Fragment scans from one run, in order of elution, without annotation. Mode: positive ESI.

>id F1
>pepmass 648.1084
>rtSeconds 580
117.0904 -> 6.4
186.1171 -> 2.6
233.1732 -> 2.1
238.9472 -> 2.6
254.9599 -> 2.6
302.2064 -> 2.5
305.8704 -> 3.3
337.1049 -> 100.0
338.1078 -> 11.0
351.2256 -> 2.2
389.2509 -> 3.5
409.2604 -> 2.5
438.2962 -> 2.7
447.2925 -> 3.8
505.3433 -> 2.3
506.3520 -> 2.2
545.3786 -> 2.3
563.3726 -> 3.3
645.4655 -> 2.4
646.4330 -> 3.1
646.5029 -> 2.9
648.1100 -> 79.9
$$$$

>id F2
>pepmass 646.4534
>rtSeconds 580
99.0790 -> 7.1
117.0944 -> 5.7
157.1201 -> 6.3
186.1267 -> 11.2
215.1448 -> 9.9
254.9542 -> 7.0
267.1750 -> 7.8
305.8684 -> 5.8
325.2198 -> 5.6
337.1032 -> 100.0
338.1060 -> 8.0
363.9124 -> 7.5
389.2505 -> 10.0
438.2894 -> 6.2
445.2663 -> 5.6
447.2946 -> 13.9
487.3202 -> 5.8
505.3326 -> 5.8
561.3585 -> 7.9
621.4193 -> 8.1
$$$$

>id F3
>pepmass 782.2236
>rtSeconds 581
87.0437 -> 28.3
117.0903 -> 48.8
229.1544 -> 28.1
305.8769 -> 18.5
389.2615 -> 25.7
409.2663 -> 22.2
467.8152 -> 18.3
505.3339 -> 21.1
554.8758 -> 20.5
563.3768 -> 20.5
583.3964 -> 24.0
679.4694 -> 27.9
698.9488 -> 18.5
729.5159 -> 17.4
778.5307 -> 18.5
779.5204 -> 30.9
779.5710 -> 33.8
779.8914 -> 26.1
780.2413 -> 18.5
780.5121 -> 22.0
780.5610 -> 22.0
782.2162 -> 100.0
$$$$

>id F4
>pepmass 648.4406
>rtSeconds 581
81.0306 -> 3.7
99.0794 -> 3.5
117.0894 -> 4.3
175.1320 -> 2.5
186.1238 -> 3.7
215.1456 -> 4.0
233.1757 -> 4.1
247.8290 -> 5.1
254.9584 -> 2.4
305.8690 -> 2.9
337.1039 -> 66.5
338.1082 -> 8.6
438.2850 -> 2.6
447.2889 -> 2.6
496.3354 -> 2.5
505.3354 -> 2.3
621.4139 -> 3.6
645.5001 -> 2.3
646.4551 -> 3.1
646.7866 -> 4.1
646.9291 -> 3.2
648.4423 -> 100.0
$$$$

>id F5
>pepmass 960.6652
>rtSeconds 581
99.0801 -> 1.6
157.1047 -> 1.6
387.2338 -> 1.2
447.2890 -> 3.3
505.3380 -> 3.0
563.3721 -> 1.9
621.4166 -> 3.6
679.4603 -> 4.4
737.5119 -> 2.2
738.4965 -> 1.4
795.5419 -> 3.1
853.5832 -> 2.2
854.5938 -> 2.5
911.6301 -> 3.0
957.1799 -> 1.8
957.3214 -> 1.4
957.6776 -> 4.9
958.1896 -> 16.3
958.2943 -> 1.2
958.3462 -> 1.2
958.6923 -> 10.4
960.6664 -> 100.0
$$$$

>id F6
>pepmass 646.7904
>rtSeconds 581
115.0767 -> 6.7
117.0906 -> 14.3
186.1236 -> 7.8
215.1456 -> 10.7
233.1768 -> 8.2
247.8330 -> 6.6
267.1779 -> 8.8
286.8644 -> 7.7
313.1985 -> 11.1
331.2119 -> 8.8
337.1055 -> 100.0
380.2452 -> 8.8
409.2699 -> 6.5
438.2894 -> 8.8
445.2726 -> 7.3
447.2923 -> 15.0
496.3339 -> 8.1
505.3318 -> 12.9
561.3629 -> 6.6
563.3776 -> 13.0
621.4138 -> 14.3
640.7815 -> 6.5
$$$$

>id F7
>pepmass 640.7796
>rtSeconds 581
81.0317 -> 38.8
99.0807 -> 28.7
115.0747 -> 35.1
117.0894 -> 60.9
157.1215 -> 23.6
186.1259 -> 24.1
244.1682 -> 53.4
267.1797 -> 34.9
325.1995 -> 67.1
337.1067 -> 52.8
379.2396 -> 26.5
380.2485 -> 28.5
389.2520 -> 29.8
409.2717 -> 32.9
438.2975 -> 36.4
447.2953 -> 48.6
496.3371 -> 23.2
637.7634 -> 27.1
638.0955 -> 87.8
638.4283 -> 100.0
638.7570 -> 62.0
639.0995 -> 30.0
$$$$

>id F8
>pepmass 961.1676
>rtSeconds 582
115.0753 -> 1.6
117.0905 -> 2.0
175.1308 -> 1.4
186.1266 -> 1.5
389.2522 -> 1.6
447.2933 -> 2.2
505.3376 -> 2.5
563.3808 -> 1.5
621.4253 -> 2.6
679.4539 -> 3.0
737.5036 -> 2.7
795.5423 -> 2.4
796.5482 -> 1.7
853.5840 -> 2.9
911.6359 -> 1.4
957.1865 -> 2.3
957.6719 -> 3.5
958.1931 -> 19.7
958.6903 -> 19.6
959.1940 -> 14.5
959.6635 -> 26.6
961.1696 -> 100.0
$$$$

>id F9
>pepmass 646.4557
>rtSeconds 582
81.0322 -> 12.0
87.0429 -> 15.3
99.0812 -> 12.7
117.0899 -> 13.2
175.1356 -> 23.3
186.1231 -> 21.2
247.8335 -> 16.1
267.1709 -> 16.3
306.2086 -> 13.5
313.1971 -> 13.7
337.1028 -> 100.0
380.2454 -> 16.4
389.2462 -> 12.7
409.2701 -> 17.1
429.2862 -> 13.0
447.2949 -> 24.4
448.2977 -> 12.2
496.3280 -> 14.3
505.3444 -> 13.5
563.3730 -> 16.7
621.4190 -> 25.4
646.4647 -> 12.6
$$$$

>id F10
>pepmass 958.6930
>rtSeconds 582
99.0831 -> 20.4
117.0903 -> 19.1
157.1187 -> 12.1
233.1761 -> 13.2
313.1986 -> 12.0
389.2531 -> 16.4
447.2960 -> 14.9
505.3349 -> 32.7
563.3778 -> 25.4
621.4153 -> 31.0
622.4263 -> 11.2
679.4643 -> 24.0
737.5033 -> 23.8
738.5023 -> 11.7
795.5439 -> 22.0
796.5515 -> 12.7
853.5854 -> 16.3
950.1823 -> 13.5
955.7070 -> 13.8
956.6951 -> 10.8
957.1776 -> 22.3
958.6932 -> 100.0
$$$$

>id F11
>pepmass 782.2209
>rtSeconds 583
101.0975 -> 25.5
115.0739 -> 17.4
117.0911 -> 28.2
157.1259 -> 38.7
175.1347 -> 24.8
186.1237 -> 20.3
389.2541 -> 18.0
409.2711 -> 23.4
429.2853 -> 17.8
438.2888 -> 26.8
467.3080 -> 24.5
467.8162 -> 20.1
496.3438 -> 17.6
505.3405 -> 23.6
525.3549 -> 33.1
621.4186 -> 21.7
737.5020 -> 27.3
779.5112 -> 35.6
780.2287 -> 18.3
780.5163 -> 19.7
780.5790 -> 19.5
782.2275 -> 100.0
$$$$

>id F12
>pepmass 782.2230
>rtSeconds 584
81.0318 -> 34.9
87.0437 -> 50.7
175.1327 -> 46.3
331.2044 -> 34.3
383.2633 -> 36.2
438.2926 -> 35.4
438.7886 -> 31.3
447.2921 -> 68.4
448.2976 -> 28.1
467.3046 -> 29.2
467.8116 -> 34.3
505.3378 -> 41.7
525.3531 -> 49.6
554.3685 -> 30.8
621.4178 -> 32.4
679.4620 -> 36.0
737.5050 -> 61.9
738.5080 -> 27.3
779.5099 -> 33.2
780.5894 -> 34.3
782.2216 -> 100.0
$$$$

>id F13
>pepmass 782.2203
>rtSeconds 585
87.0434 -> 30.2
99.0799 -> 22.2
115.0748 -> 23.8
117.0923 -> 27.6
233.1764 -> 19.0
267.1825 -> 21.2
325.2196 -> 21.7
409.2615 -> 30.6
438.2897 -> 41.8
447.2925 -> 30.4
467.3057 -> 29.5
496.3294 -> 34.0
505.3313 -> 20.8
525.3535 -> 19.4
554.3792 -> 31.0
583.3922 -> 34.5
621.4244 -> 20.6
679.4579 -> 31.7
737.5046 -> 43.6
738.5043 -> 19.9
779.5142 -> 41.1
782.2194 -> 100.0
$$$$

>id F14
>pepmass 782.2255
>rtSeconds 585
87.0443 -> 14.0
99.0825 -> 21.0
117.0912 -> 34.9
157.1262 -> 14.1
267.1823 -> 13.2
325.2208 -> 21.1
383.2613 -> 11.0
389.2548 -> 14.9
438.2864 -> 15.8
447.2950 -> 19.6
467.3078 -> 12.3
496.3262 -> 12.6
505.3336 -> 18.6
525.3504 -> 11.3
554.3788 -> 13.4
563.3818 -> 20.6
583.8918 -> 11.1
621.4191 -> 19.4
737.5126 -> 14.1
779.5641 -> 11.8
780.5651 -> 15.8
782.2267 -> 100.0
$$$$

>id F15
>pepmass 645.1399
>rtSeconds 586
81.0322 -> 31.4
99.0798 -> 49.6
117.0920 -> 97.9
175.1318 -> 47.7
186.1238 -> 34.6
215.1480 -> 31.9
233.1748 -> 41.5
244.1646 -> 42.9
247.8313 -> 46.8
267.1809 -> 40.6
305.8707 -> 35.0
325.2206 -> 31.2
380.2459 -> 46.1
389.2536 -> 60.1
409.2715 -> 30.7
438.2893 -> 86.8
447.2955 -> 77.6
448.2953 -> 30.1
467.3086 -> 45.7
505.3347 -> 100.0
563.3798 -> 67.8
621.4186 -> 77.3
$$$$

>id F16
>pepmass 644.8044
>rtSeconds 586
81.0307 -> 65.8
117.0907 -> 100.0
175.1329 -> 56.2
186.1238 -> 72.0
215.1427 -> 60.4
244.1655 -> 49.4
247.8301 -> 68.1
248.1647 -> 44.4
267.1780 -> 81.8
273.1867 -> 59.6
305.8717 -> 43.6
380.2473 -> 57.4
389.2516 -> 50.5
409.2666 -> 68.3
438.2896 -> 65.8
447.2937 -> 67.7
467.3083 -> 60.9
496.3280 -> 42.3
505.3368 -> 74.4
563.3748 -> 57.4
621.4157 -> 65.0
641.1144 -> 47.8
$$$$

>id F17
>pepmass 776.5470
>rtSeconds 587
87.0434 -> 38.5
99.0788 -> 81.4
101.0944 -> 47.7
117.0903 -> 83.0
157.1208 -> 56.9
175.1380 -> 66.0
233.1734 -> 66.0
247.8305 -> 63.6
273.1870 -> 35.8
305.8712 -> 66.0
409.2672 -> 55.5
438.2857 -> 73.9
447.2951 -> 68.8
467.3098 -> 66.3
496.3338 -> 100.0
496.8349 -> 38.5
525.3486 -> 60.4
554.3703 -> 51.5
563.3808 -> 45.6
583.8931 -> 43.4
621.4210 -> 72.5
737.5046 -> 55.8
$$$$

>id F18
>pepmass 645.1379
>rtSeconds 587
81.0314 -> 45.4
99.0804 -> 47.8
117.0921 -> 83.8
157.1226 -> 38.1
175.1315 -> 39.3
186.1235 -> 51.5
215.1440 -> 41.4
244.1662 -> 49.1
247.8320 -> 65.6
267.1778 -> 48.8
305.8731 -> 58.3
371.2399 -> 38.0
380.2460 -> 41.6
389.2512 -> 77.1
438.2881 -> 51.7
447.2954 -> 77.8
467.3078 -> 52.4
505.3347 -> 62.2
525.3509 -> 39.6
545.3707 -> 37.8
563.3757 -> 68.7
621.4182 -> 100.0
$$$$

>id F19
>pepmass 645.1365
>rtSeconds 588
81.0311 -> 47.7
87.0434 -> 41.2
99.0809 -> 47.3
117.0920 -> 88.2
175.1306 -> 42.7
186.1239 -> 56.9
244.1644 -> 58.3
247.8300 -> 79.0
267.1774 -> 62.3
305.8727 -> 54.5
306.2068 -> 40.1
325.2196 -> 46.6
389.2493 -> 81.8
409.7698 -> 41.3
438.2865 -> 42.9
447.2929 -> 70.2
467.3049 -> 53.6
467.8118 -> 38.0
496.3288 -> 58.1
505.3348 -> 83.1
563.3774 -> 61.8
621.4182 -> 100.0
$$$$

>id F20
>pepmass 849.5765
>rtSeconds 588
117.0953 -> 5.6
157.1225 -> 14.5
158.1266 -> 4.2
233.1800 -> 4.1
301.1546 -> 3.6
313.1926 -> 4.2
337.1063 -> 5.5
365.1404 -> 5.3
648.4395 -> 3.8
805.5358 -> 4.8
826.5652 -> 3.7
827.0775 -> 3.9
845.0396 -> 4.1
845.6113 -> 7.4
846.5741 -> 7.5
846.6697 -> 4.0
846.9308 -> 4.8
847.0808 -> 15.5
847.6036 -> 21.5
847.6930 -> 4.1
847.8978 -> 3.8
849.5726 -> 100.0
$$$$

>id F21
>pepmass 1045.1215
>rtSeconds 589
87.0458 -> 1.4
447.2886 -> 1.4
783.8546 -> 2.2
834.2079 -> 1.4
936.6308 -> 1.6
959.2623 -> 1.4
959.4902 -> 1.8
959.6411 -> 10.9
960.1396 -> 7.1
960.5330 -> 2.4
960.6654 -> 100.0
960.9731 -> 1.5
961.0477 -> 3.8
961.1662 -> 98.5
961.6659 -> 53.9
961.8522 -> 1.4
962.0499 -> 1.5
962.1696 -> 29.8
962.6570 -> 6.6
1040.6511 -> 1.8
1041.6438 -> 1.8
1045.1277 -> 1.8
$$$$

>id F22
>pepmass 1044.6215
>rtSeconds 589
133.0826 -> 2.2
255.1559 -> 2.1
337.1064 -> 2.1
365.1385 -> 2.0
958.6857 -> 1.9
959.6404 -> 20.0
960.1476 -> 18.1
960.5244 -> 2.1
960.6655 -> 93.2
960.8335 -> 1.8
960.9210 -> 3.0
961.1693 -> 100.0
961.3351 -> 3.1
961.5683 -> 2.6
961.6665 -> 74.6
962.1716 -> 26.2
962.6663 -> 11.0
963.1139 -> 3.1
1040.1869 -> 3.8
1040.6841 -> 3.9
1041.1196 -> 2.2
1041.1545 -> 2.8
$$$$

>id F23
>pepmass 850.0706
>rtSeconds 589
87.0463 -> 8.3
99.0813 -> 4.6
101.0701 -> 8.2
117.0893 -> 6.7
296.3091 -> 4.7
337.1089 -> 4.5
365.1338 -> 5.1
384.2602 -> 5.3
447.3034 -> 5.0
487.3189 -> 5.1
544.9006 -> 4.5
708.9671 -> 4.7
797.5472 -> 4.6
826.5661 -> 8.5
827.0919 -> 6.8
847.0974 -> 32.3
847.2479 -> 5.5
847.5967 -> 19.8
847.6694 -> 7.3
847.9140 -> 7.3
848.0860 -> 11.3
850.0740 -> 100.0
$$$$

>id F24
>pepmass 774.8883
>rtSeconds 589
87.0444 -> 44.6
99.0789 -> 44.8
101.0971 -> 37.1
117.0926 -> 100.0
175.1324 -> 57.5
186.1253 -> 51.8
215.1447 -> 37.6
247.8310 -> 32.7
287.1940 -> 35.1
305.8710 -> 55.7
389.2563 -> 39.9
409.2609 -> 42.3
438.2855 -> 68.6
447.2936 -> 60.5
467.3067 -> 34.0
467.8124 -> 32.2
496.3337 -> 71.1
505.3318 -> 31.2
525.3533 -> 47.9
554.3694 -> 37.9
621.4193 -> 39.7
679.4554 -> 49.7
$$$$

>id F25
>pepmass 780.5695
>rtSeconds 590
87.0436 -> 49.8
99.0817 -> 60.3
117.0913 -> 82.6
157.1221 -> 54.0
175.1332 -> 54.9
233.1761 -> 63.2
267.1762 -> 53.3
305.8717 -> 47.7
389.2510 -> 55.6
409.2638 -> 61.2
438.2903 -> 81.9
447.2926 -> 63.5
467.3108 -> 84.9
467.8128 -> 75.8
496.3326 -> 49.5
505.3322 -> 55.1
525.8545 -> 70.5
563.3769 -> 65.6
583.8981 -> 54.0
621.4190 -> 53.5
679.4595 -> 67.2
737.5018 -> 100.0
$$$$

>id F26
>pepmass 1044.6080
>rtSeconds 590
115.0777 -> 2.8
507.2691 -> 2.2
824.8551 -> 1.9
853.6020 -> 1.9
937.1557 -> 3.5
959.6377 -> 17.2
960.1445 -> 21.4
960.5549 -> 5.7
960.6678 -> 100.0
960.8498 -> 2.0
961.0474 -> 3.3
961.1648 -> 99.8
961.5107 -> 2.0
961.6729 -> 59.8
962.1700 -> 24.5
962.6720 -> 9.2
963.1631 -> 2.1
1040.0746 -> 2.0
1040.6046 -> 3.5
1040.6757 -> 4.6
1041.1306 -> 3.3
1041.1877 -> 2.4
$$$$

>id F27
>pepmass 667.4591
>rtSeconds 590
81.0307 -> 17.5
87.0449 -> 8.3
101.0684 -> 14.4
159.1388 -> 8.3
233.1781 -> 10.7
235.1778 -> 8.1
282.2766 -> 11.7
325.1969 -> 26.2
365.1367 -> 43.3
387.2413 -> 8.5
573.9670 -> 9.2
589.3634 -> 8.5
648.1198 -> 19.7
648.4413 -> 17.3
648.6397 -> 8.5
648.7807 -> 23.1
650.6364 -> 15.0
653.3787 -> 9.2
664.4667 -> 16.4
665.4536 -> 12.6
665.5207 -> 10.3
667.4566 -> 100.0
$$$$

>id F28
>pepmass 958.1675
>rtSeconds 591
87.0445 -> 44.8
117.0896 -> 23.7
175.1321 -> 27.9
389.2523 -> 61.7
447.2964 -> 47.8
505.3389 -> 50.7
563.3745 -> 67.9
564.3826 -> 23.8
621.4193 -> 76.9
679.4568 -> 78.8
680.4714 -> 42.0
737.5061 -> 100.0
795.5428 -> 52.2
853.5856 -> 71.6
854.5876 -> 33.7
911.6297 -> 47.0
936.6475 -> 52.2
937.1404 -> 55.4
937.6387 -> 31.4
955.1776 -> 23.4
955.7085 -> 36.7
956.2141 -> 36.7
$$$$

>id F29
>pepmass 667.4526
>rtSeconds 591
87.0447 -> 8.5
186.1228 -> 8.2
243.1624 -> 11.6
247.8083 -> 7.7
264.2665 -> 9.3
273.2041 -> 7.1
365.1350 -> 26.5
438.7883 -> 7.1
503.3205 -> 7.4
562.3527 -> 8.6
647.6466 -> 8.0
648.1048 -> 16.4
648.4424 -> 20.9
648.7876 -> 10.2
664.2724 -> 8.8
664.4491 -> 11.2
665.1254 -> 8.9
665.5117 -> 9.6
665.5366 -> 8.1
665.5809 -> 11.2
665.8140 -> 10.0
667.4577 -> 100.0
$$$$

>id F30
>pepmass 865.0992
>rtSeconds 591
99.0781 -> 6.5
157.1214 -> 8.3
345.2214 -> 7.4
563.3751 -> 10.2
593.2802 -> 7.4
648.4349 -> 7.8
697.5427 -> 9.1
785.5004 -> 6.9
841.9327 -> 11.5
860.5618 -> 6.6
860.6383 -> 8.8
860.9227 -> 24.3
861.2506 -> 34.0
861.5920 -> 18.8
861.9006 -> 7.9
861.9490 -> 15.4
862.1116 -> 23.8
862.2458 -> 10.9
862.6066 -> 17.0
863.1262 -> 15.6
863.5546 -> 21.6
865.1053 -> 100.0
$$$$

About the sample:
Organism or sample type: Homo sapiens
Mass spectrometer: maXis
Run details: material: feces
Project: Danone fermentation study
